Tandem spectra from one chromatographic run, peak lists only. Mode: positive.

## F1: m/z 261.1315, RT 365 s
m/e|intensity
78.9820|1033
177.0979|679
203.8806|1239
224.9476|1357
243.1491|1003
254.9027|708
261.1292|9999

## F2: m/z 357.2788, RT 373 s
m/e|intensity
91.0526|804
94.0735|724
121.1029|3886
125.1367|885
145.1047|751
149.1305|751
163.1449|965
164.1547|1072
185.1293|938
201.1652|1180
215.1787|804
229.1991|1045
263.1981|992
321.2485|885
348.2240|885
355.2481|2573
355.2853|1126
357.2802|9999

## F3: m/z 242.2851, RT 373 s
m/e|intensity
85.1040|1911
86.5200|513
130.3092|1235
188.0493|769
242.2868|9999

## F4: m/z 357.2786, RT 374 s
m/e|intensity
81.0722|1482
94.8887|1317
105.0478|1645
133.1034|2140
143.1023|1564
189.1210|1317
194.1130|1357
195.1360|1357
221.1634|1728
233.1534|1440
236.1768|1029
247.1219|1399
261.1847|2016
311.3168|1852
333.3172|1235
338.3477|2428
355.2477|4279
357.2766|9999

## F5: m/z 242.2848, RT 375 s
m/e|intensity
184.8807|784
242.2848|9999

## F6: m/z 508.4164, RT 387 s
m/e|intensity
147.1178|969
158.0615|600
160.1104|668
161.1368|614
174.0936|682
178.1398|655
188.1064|764
202.1219|696
214.1241|737
229.2335|914
336.2347|1296
369.3523|941
488.4067|723
490.4087|3574
491.4107|1132
492.4260|3261
493.4441|982
508.4223|9999

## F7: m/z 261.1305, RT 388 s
m/e|intensity
172.9496|505
189.1055|697
198.1849|769
236.8888|649
241.2659|649
243.1704|1009
259.2488|889
261.1306|9999

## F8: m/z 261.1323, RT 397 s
m/e|intensity
176.1432|640
244.1577|363
259.2841|981
261.1307|9999

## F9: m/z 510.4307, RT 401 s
m/e|intensity
142.0270|1302
188.1062|625
463.4219|625
490.4118|1921
491.4100|855
492.4184|5288
493.4228|2079
508.4148|9418
510.4314|9999

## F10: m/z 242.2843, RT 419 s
m/e|intensity
241.5535|460
242.2845|9999

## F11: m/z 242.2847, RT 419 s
m/e|intensity
83.0849|1067
228.0228|1000
242.2812|9999

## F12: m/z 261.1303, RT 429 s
m/e|intensity
188.8220|1064
261.1288|9999

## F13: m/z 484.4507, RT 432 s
m/e|intensity
81.0727|340
85.0631|330
97.1046|369
105.0753|399
121.1011|651
122.0991|350
126.0937|292
140.1088|301
142.0752|369
145.0999|359
269.1002|301
288.0883|292
299.2450|330
312.2771|428
313.2706|525
425.4144|282
482.4539|1137
484.4514|9999

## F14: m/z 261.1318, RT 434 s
m/e|intensity
145.0894|797
160.0066|1056
261.1313|9999

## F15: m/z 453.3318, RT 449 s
m/e|intensity
79.0561|1442
98.9850|3886
109.1030|2096
138.1310|3886
151.0765|2096
184.1302|2314
185.1347|1791
187.0364|9779
201.1845|1484
215.1864|1484
229.0866|1747
240.1546|1528
270.3134|2140
289.1570|1484
436.4136|2883
450.4152|4804
451.4198|2402
453.3383|9999

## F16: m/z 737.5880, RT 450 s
m/e|intensity
83.0863|181
199.0839|152
231.1850|152
249.1781|156
283.2679|286
284.2403|185
291.1992|236
312.2984|168
397.3855|147
444.3990|164
510.4253|143
552.5471|156
558.3619|147
734.5549|152
735.4556|286
735.4971|223
735.6072|219
737.5868|9999

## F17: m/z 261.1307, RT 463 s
m/e|intensity
259.2691|774
261.1291|9999

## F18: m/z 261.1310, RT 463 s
m/e|intensity
178.0726|550
205.0877|550
237.7359|928
243.2090|1683
259.1132|1581
261.1321|9999

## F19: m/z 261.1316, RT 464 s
m/e|intensity
147.0844|1029
213.0666|535
244.1720|1070
261.1328|9999

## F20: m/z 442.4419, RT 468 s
m/e|intensity
81.0719|511
83.0855|619
89.0588|557
107.0873|526
109.0990|635
121.1019|573
135.1186|588
145.1005|371
177.1633|402
179.1806|619
188.1534|480
199.1235|402
245.2482|449
277.0855|464
321.1817|433
410.3307|387
439.4630|433
442.4410|9999

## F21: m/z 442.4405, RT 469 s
m/e|intensity
95.0864|630
105.0441|630
121.1039|446
135.0802|523
163.1479|477
165.0875|538
179.1087|461
186.1407|707
203.1083|508
226.2513|615
230.1962|677
261.2168|707
282.2782|585
300.2892|600
369.3288|461
400.3649|492
440.4370|492
442.4388|9999

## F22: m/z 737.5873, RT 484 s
m/e|intensity
99.0803|209
109.0920|124
117.0899|284
133.0858|131
137.1051|147
151.0747|147
171.1197|170
174.1064|124
174.1422|140
216.1337|163
235.1694|166
254.1300|163
283.2595|558
284.2655|183
330.2403|137
430.2704|209
735.4548|375
737.5921|9999

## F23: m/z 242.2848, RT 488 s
m/e|intensity
124.0798|856
129.9576|1174
181.0809|587
239.9082|513
239.9272|611
242.2879|9999

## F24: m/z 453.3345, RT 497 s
m/e|intensity
98.9834|2135
99.1227|1273
138.1298|1349
147.0782|1423
166.1300|1161
170.1613|1835
184.1286|1161
187.0365|9999
205.0405|1273
240.2336|2397
256.2400|1311
259.1971|1385
276.1695|1349
333.3206|1498
364.3038|1498
392.3288|1199
438.4037|1236
450.4035|4382

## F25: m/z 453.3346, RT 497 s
m/e|intensity
85.1019|942
109.1031|844
171.1243|714
187.0356|6039
188.0775|1136
205.0419|844
214.2227|1136
242.2451|844
315.2043|1071
322.2460|779
391.2052|1071
436.4188|2142
437.4131|649
450.4074|3083
450.4720|812
451.4088|3635
451.4709|746
453.3312|9999

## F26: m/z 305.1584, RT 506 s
m/e|intensity
111.1195|661
121.0947|441
179.8762|688
199.1652|1047
221.2170|937
235.2988|358
293.1275|881
305.1570|9999

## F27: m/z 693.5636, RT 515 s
m/e|intensity
81.0680|253
117.0938|222
133.1068|226
159.1160|240
195.1385|208
206.1474|222
263.2341|199
283.2699|294
285.2459|208
309.2795|222
395.3283|253
397.3843|240
442.4674|217
550.5497|348
658.6744|204
691.4725|556
691.5648|461
693.5641|9999

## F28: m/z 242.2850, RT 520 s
m/e|intensity
107.0609|1119
163.1960|920
225.1475|522
242.2859|9999

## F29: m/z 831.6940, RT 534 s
m/e|intensity
283.2631|9999
284.2677|1938
311.2947|9091
312.2979|2053

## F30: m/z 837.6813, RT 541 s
m/e|intensity
283.2637|3215
284.2648|2531
285.2692|1094
311.2939|2925
312.2965|3298
313.2994|1153
314.3028|259
837.6776|9999

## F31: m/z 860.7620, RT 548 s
m/e|intensity
147.1162|549
197.0867|698
209.1354|377
216.1160|455
311.2967|5087
312.3022|1710
313.3033|666
856.6866|9403
857.6870|2566
858.6437|424
858.6936|580
860.7573|9999

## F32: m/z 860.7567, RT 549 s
m/e|intensity
119.0823|294
137.1388|448
147.1187|742
159.1135|413
175.1319|735
177.1134|511
249.1298|294
267.1795|315
272.1848|378
291.6836|336
309.2797|588
311.2943|4130
312.3032|560
855.6977|525
856.6849|5414
857.6921|2087
857.8525|315
860.7571|9999

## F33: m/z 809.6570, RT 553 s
m/e|intensity
117.0920|143
121.1031|59
159.0904|84
184.0752|67
193.1797|61
265.2721|98
283.2682|329
284.2668|186
311.2964|1145
312.2991|136
349.2735|116
548.4808|61
614.6367|64
793.6713|64
807.5126|85
807.6517|130
807.6974|189
809.6550|9999

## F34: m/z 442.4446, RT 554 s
m/e|intensity
83.0547|842
83.0895|1080
95.0866|1135
107.0885|1007
111.1175|732
118.9536|494
119.0854|421
135.1162|1300
177.1613|513
179.1331|549
189.1601|714
305.9908|641
359.0264|604
377.2169|531
426.4102|403
440.4201|458
442.4431|9999

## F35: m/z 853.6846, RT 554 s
m/e|intensity
77.0590|120
81.0741|107
175.1357|110
254.0957|95
271.1106|122
283.2654|501
284.2758|150
299.9285|92
302.0978|100
311.2986|414
312.2969|259
313.3069|217
768.5169|97
849.7410|257
850.7354|177
851.5383|97
852.1104|115
853.6885|9999

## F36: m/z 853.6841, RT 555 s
m/e|intensity
109.1073|166
115.0842|171
165.1115|149
283.2617|384
284.2792|239
311.2988|662
312.2996|226
487.2725|149
488.2146|145
598.3956|132
598.4668|154
795.6410|141
848.8124|141
850.7252|316
851.0709|145
851.5805|149
851.6960|209
853.6847|9999

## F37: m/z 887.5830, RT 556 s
m/e|intensity
311.2998|5336
312.3047|1577
339.3305|2112
475.2216|2361
488.2260|1600
503.2539|5322
531.2440|1952
539.2548|4245
547.2460|3110
549.2650|3552
550.2684|3178
559.2466|2292
591.2697|3054
608.2731|2326
609.2778|7856
610.2853|3064
885.5701|2031
887.5872|9999

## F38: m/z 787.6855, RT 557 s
m/e|intensity
283.2699|9628
284.2735|2314
311.3019|9999
312.3053|2455

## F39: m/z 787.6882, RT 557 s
m/e|intensity
283.2708|9999
284.2747|1705
311.3033|8315
312.3067|1916

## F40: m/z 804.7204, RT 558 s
m/e|intensity
283.2714|9999
284.2756|1567
311.3036|8598
312.3071|1803
804.7159|4516

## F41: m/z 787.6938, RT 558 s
m/e|intensity
283.2718|9999
284.2740|1570
311.3038|7841
312.3069|1282

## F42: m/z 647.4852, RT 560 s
m/e|intensity
115.0585|490
147.1228|1983
189.1777|788
221.1554|514
235.0637|1445
253.2086|430
284.3101|908
291.1275|1601
292.0600|442
310.3301|502
329.1842|716
347.1913|2413
348.1958|896
348.3179|454
368.2412|442
441.3123|621
591.4247|968
647.4823|9999

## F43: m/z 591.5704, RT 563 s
m/e|intensity
95.0963|1142
97.1068|1700
121.1092|2081
125.1426|1066
149.1368|1345
153.1369|2258
165.1715|1244
247.2563|1675
265.2700|7460
283.2760|1446
308.3196|1396
310.3260|1649
311.3140|9999
312.3195|2436
328.3570|1548
588.5821|1117
589.4927|1193
589.5479|1371

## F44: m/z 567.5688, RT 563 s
m/e|intensity
93.0753|2101
94.0717|1872
97.1068|3105
121.1075|4155
247.2504|3608
265.2648|9999
267.2857|3379
282.2990|6161
283.2762|4108
285.2969|4384
300.3069|3195
303.3058|4885
310.3286|6484
311.3445|2466
531.5388|2968
532.5638|2832
565.5204|2192
565.5969|6528

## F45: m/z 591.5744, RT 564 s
m/e|intensity
81.0795|780
83.0897|1720
89.0616|669
93.0761|780
95.0951|1099
97.1163|716
109.1055|748
121.1094|1417
149.1462|1274
185.1649|923
247.2571|5380
250.2755|764
265.2716|2817
283.2730|732
310.3337|1130
311.3141|9999
312.3208|1163
588.5120|748

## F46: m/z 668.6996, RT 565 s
m/e|intensity
83.0920|727
95.0933|1048
203.1926|736
252.2878|2539
253.2907|846
264.2896|9999
265.2919|1637
282.2971|2208
300.3110|1490
618.6542|782
630.6635|2253
631.6669|892
648.6747|2751
649.6790|1435
650.6937|3908
651.6927|1379
665.6286|856
668.7004|3947

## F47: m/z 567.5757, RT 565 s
m/e|intensity
85.1081|1918
95.0913|3647
130.0974|1918
135.1030|2780
137.1450|2556
247.2603|4096
265.2690|9999
266.2799|2668
267.2854|4248
282.2935|2968
283.2872|3344
285.2986|5825
299.3340|2968
300.3205|2519
310.3374|4924
311.3128|2481
564.5403|4096
565.5985|4248

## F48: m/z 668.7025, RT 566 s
m/e|intensity
81.0776|623
93.0784|842
252.2860|2395
264.2886|9999
265.2897|2009
282.3014|3701
283.3085|965
300.3122|1263
318.3215|649
319.3326|526
630.6671|1351
648.6761|2719
649.6816|1385
650.6959|3447
651.6948|1307
665.6226|1728
666.6294|649
668.7088|4245

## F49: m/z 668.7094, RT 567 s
m/e|intensity
252.2891|1143
264.2891|9999
265.2889|1390
266.2906|572
282.3000|1861
283.2920|666
300.3117|1532
618.6622|483
630.6668|996
631.6779|619
632.6806|684
648.6761|1409
649.6761|754
650.6975|3105
651.7010|1590
665.6204|1267
666.6232|548
668.7064|3000

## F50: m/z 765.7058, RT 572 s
m/e|intensity
94.0787|87
109.1117|123
136.0900|102
153.1012|76
205.1804|74
284.2928|89
311.3240|81
357.3237|79
416.3961|72
481.3940|74
482.4022|74
509.4458|74
531.5194|76
680.6702|102
691.2119|83
728.8714|74
761.6134|96
765.7090|9999

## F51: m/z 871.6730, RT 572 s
m/e|intensity
433.2820|871
446.2605|899
447.2622|1398
459.2708|1980
460.2779|2289
461.2834|1439
487.3070|997
505.2821|1791
533.3173|4318
534.3205|2408
592.3378|3974
593.3436|9999
594.3436|4157
595.3483|899
867.7890|5668
868.7863|4685
869.7975|1088
871.6664|5253

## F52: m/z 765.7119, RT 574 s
m/e|intensity
312.3333|67
765.7145|9999

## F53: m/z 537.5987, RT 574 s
m/e|intensity
281.3276|781
282.3143|9999
283.3187|1355
299.3423|1672
300.3472|480
537.6005|2173

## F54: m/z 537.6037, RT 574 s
m/e|intensity
281.3320|1192
282.3138|9999
283.3180|2407
299.3412|2566
537.6045|1865

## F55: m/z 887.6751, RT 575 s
m/e|intensity
405.2594|1875
435.2692|2990
436.2754|1428
449.2949|3169
463.2693|1443
477.2942|3288
519.3086|1071
521.2780|1592
535.2949|1666
536.3192|1666
549.3152|5537
550.3198|5209
551.2906|997
551.3335|2262
608.3218|1146
609.3459|9999
610.3482|3244
887.6738|9003

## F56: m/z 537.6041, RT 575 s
m/e|intensity
254.2807|582
281.3305|2344
282.3139|9999
283.3183|2610
299.3433|2401
300.3492|639
537.6075|2296

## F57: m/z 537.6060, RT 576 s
m/e|intensity
281.3293|1066
282.3163|9999
283.3227|1041
299.3465|3081
300.3478|837
537.6017|3139

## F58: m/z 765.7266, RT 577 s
m/e|intensity
147.1366|89
199.1034|64
283.3085|79
284.2913|77
311.3388|250
508.3871|112
515.7151|54
637.6577|61
744.0977|54
744.2672|61
761.6396|74
762.1653|51
762.7383|77
763.4644|79
763.6187|133
765.7274|9999

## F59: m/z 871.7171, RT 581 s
m/e|intensity
432.2619|488
445.2781|796
447.2869|509
459.2902|1091
460.3017|2204
461.3069|1597
505.3068|1511
506.3180|496
519.3310|492
533.3416|5468
534.3477|1515
592.3665|2751
593.3730|7895
594.3786|2734
595.3742|557
867.8461|629
868.8439|471
871.7191|9999

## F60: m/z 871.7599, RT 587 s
m/e|intensity
431.2779|690
432.2891|361
445.2973|906
446.3049|501
447.3129|574
459.3167|1954
460.3245|1843
461.3286|1564
462.3322|416
505.3304|828
533.3692|4658
534.3715|1670
592.3940|3042
593.4025|8827
594.4035|2690
595.4065|575
871.7598|9999

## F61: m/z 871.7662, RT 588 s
m/e|intensity
431.2846|1157
433.3298|865
445.3002|1157
446.3067|677
447.3147|820
459.3212|1927
460.3268|2990
461.3347|2270
462.3351|705
505.3357|1273
533.3730|7714
534.3763|2729
535.3813|766
592.3975|4440
593.4070|9999
594.4094|3601
595.4152|859
871.7648|8095

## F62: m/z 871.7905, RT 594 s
m/e|intensity
431.2937|466
445.3150|1045
446.3212|965
447.3306|875
459.3336|2066
460.3396|2282
461.3467|1542
462.3557|584
505.3543|800
519.3693|615
533.3886|7138
534.3914|2315
535.3950|606
592.4183|4453
593.4249|9999
594.4266|3862
595.4341|593
871.7919|6259

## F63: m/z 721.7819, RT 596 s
m/e|intensity
99.0119|250
109.1273|195
160.1591|215
174.1104|185
175.1759|180
187.1720|245
295.2567|195
311.3677|270
312.3794|335
463.3557|175
600.3822|255
623.0872|175
704.8848|185
718.7917|240
719.6714|270
719.8566|275
720.1310|195
721.7801|9999

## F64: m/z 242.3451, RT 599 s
m/e|intensity
93.0956|7948
97.1265|9999
135.1467|8461
196.1326|7948
222.1443|4870
223.0605|7436
224.2231|7948

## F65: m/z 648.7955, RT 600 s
m/e|intensity
79.0759|683
81.0914|473
82.0870|406
83.1091|642
95.1109|575
97.1262|487
263.2262|575
282.3509|3137
283.3537|757
386.3359|446
600.7563|635
612.7562|1832
614.7683|521
630.7786|9999
631.7785|2514
632.7291|426
632.7877|1352
634.7627|419

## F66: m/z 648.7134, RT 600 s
m/e|intensity
252.3019|1349
264.3033|9999
265.3067|2441
282.3154|1276
612.6929|832
630.7003|3664
631.7045|937
632.7125|565

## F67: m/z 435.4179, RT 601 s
m/e|intensity
98.9968|9999
117.0100|1449
133.1070|456
140.1612|409
171.0998|432
179.0916|748

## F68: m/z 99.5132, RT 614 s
m/e|intensity
87.0091|1003
88.0043|3310
92.9476|1137
97.0101|9999

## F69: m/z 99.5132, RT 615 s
m/e|intensity
87.0065|896
88.0059|3376
92.9508|592
96.0102|1013
97.0102|9999
98.0081|876

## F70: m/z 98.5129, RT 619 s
m/e|intensity
84.1050|643
87.0046|7690
88.9523|656
90.9472|1076
95.0123|774
95.0327|1076
95.9467|420
96.0099|9999
97.0108|3950

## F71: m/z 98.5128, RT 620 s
m/e|intensity
78.0003|1008
86.0064|965
87.0062|4228
88.9540|536
90.9490|429
95.0128|536
95.0306|773
96.0108|9999
96.1270|1244
97.0107|8539

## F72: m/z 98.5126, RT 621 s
m/e|intensity
86.0065|842
87.0046|9999
87.9225|450
88.0027|822
88.0271|1174
90.9505|548
95.0124|1586
95.0327|900
96.0113|5126
97.0111|822

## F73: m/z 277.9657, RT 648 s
m/e|intensity
151.9410|874
169.9309|1568
190.8849|1028
195.9093|1799
201.9283|1876
203.9369|4499
204.9429|3137
207.8746|1388
213.9227|7431
215.9025|1157
226.8857|874
231.9335|9999
232.9320|2827
248.9335|925
253.8823|5039
253.9609|848
254.9509|1105
271.8931|823

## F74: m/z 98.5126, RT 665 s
m/e|intensity
78.0016|687
86.0085|1100
87.0049|9208
89.9612|481
90.9423|1168
95.0132|1203
96.0093|9999
97.0051|962

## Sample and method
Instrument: maXis
Study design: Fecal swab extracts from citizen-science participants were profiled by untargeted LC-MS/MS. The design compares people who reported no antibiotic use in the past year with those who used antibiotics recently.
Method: RP C18 LC-MS/MS positive, maXis qTOF
Run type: blank
Title: AMG 500 antibiotics 09222016
MassIVE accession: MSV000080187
